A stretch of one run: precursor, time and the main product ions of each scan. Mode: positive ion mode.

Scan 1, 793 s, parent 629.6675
peak_list = [
    (192.933,5),
    (220.943,39),
    (317.065,11),
    (333.040,100),
    (334.005,20),
    (335.029,43),
    (336.054,7),
    (463.116,12),
    (464.092,4),
    (611.347,7)
]

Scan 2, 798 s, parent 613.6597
peak_list = [
    (301.043,7),
    (314.997,3),
    (317.044,44),
    (318.054,8),
    (319.054,11),
    (333.035,18),
    (335.054,100),
    (336.005,24)
]

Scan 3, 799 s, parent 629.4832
peak_list = [
    (220.912,43),
    (317.094,18),
    (318.053,15),
    (333.047,100),
    (333.965,11),
    (334.977,47),
    (463.229,13),
    (610.360,10),
    (611.324,16),
    (612.211,11)
]

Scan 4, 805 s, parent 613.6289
peak_list = [
    (301.042,10),
    (315.005,9),
    (317.021,38),
    (318.075,32),
    (319.066,23),
    (333.040,22),
    (335.071,100),
    (336.084,12),
    (337.049,6),
    (597.326,27)
]

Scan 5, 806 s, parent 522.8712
peak_list = [
    (160.928,8),
    (270.204,82),
    (271.134,14),
    (298.186,100),
    (299.237,16),
    (450.209,8),
    (493.428,7),
    (505.263,10),
    (506.272,13),
    (507.240,7)
]

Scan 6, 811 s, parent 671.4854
peak_list = [
    (317.049,32),
    (335.011,100),
    (336.121,22),
    (374.906,15),
    (391.085,34),
    (428.022,12),
    (498.974,10),
    (653.197,26),
    (654.584,10),
    (655.397,11)
]

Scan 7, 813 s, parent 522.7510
peak_list = [
    (247.896,29),
    (256.709,25),
    (270.015,61),
    (270.241,74),
    (298.156,100),
    (299.257,75),
    (317.115,25),
    (387.022,29),
    (402.459,33),
    (439.028,39)
]

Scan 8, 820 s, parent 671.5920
peak_list = [
    (285.022,59),
    (318.078,53),
    (333.049,100),
    (334.043,54),
    (459.960,58),
    (475.115,67),
    (527.147,47),
    (607.283,46),
    (613.324,47),
    (652.330,50)
]

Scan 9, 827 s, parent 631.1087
peak_list = [
    (194.899,15),
    (220.944,32),
    (317.069,19),
    (319.083,7),
    (333.041,100),
    (334.044,28),
    (334.987,38),
    (336.956,7),
    (463.104,21),
    (611.332,17)
]

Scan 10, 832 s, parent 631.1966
peak_list = [
    (220.929,18),
    (332.971,100),
    (334.051,13),
    (334.951,14),
    (337.077,33),
    (353.036,53),
    (484.178,16),
    (491.087,15),
    (611.526,21),
    (629.449,20)
]

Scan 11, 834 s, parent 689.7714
peak_list = [
    (234.897,45),
    (402.899,55),
    (409.022,40),
    (477.059,44),
    (503.084,56),
    (549.648,39),
    (563.173,61),
    (576.206,39),
    (609.062,58),
    (645.428,100)
]

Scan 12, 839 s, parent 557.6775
peak_list = [
    (305.021,33),
    (339.991,30),
    (467.084,49),
    (473.241,23),
    (509.178,32),
    (538.053,34),
    (538.435,37),
    (539.079,100),
    (540.338,24),
    (541.333,20)
]

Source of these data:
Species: Fungi
Mass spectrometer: amaZon X
Preparation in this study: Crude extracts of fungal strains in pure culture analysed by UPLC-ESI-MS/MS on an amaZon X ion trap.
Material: crude extract of pure fungal culture
Setting: root endosphere isolate
Method: UPLC-ESI-MS/MS, amaZon X
Project: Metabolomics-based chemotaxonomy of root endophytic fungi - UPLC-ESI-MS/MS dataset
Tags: Endophytes, Fungi
Repository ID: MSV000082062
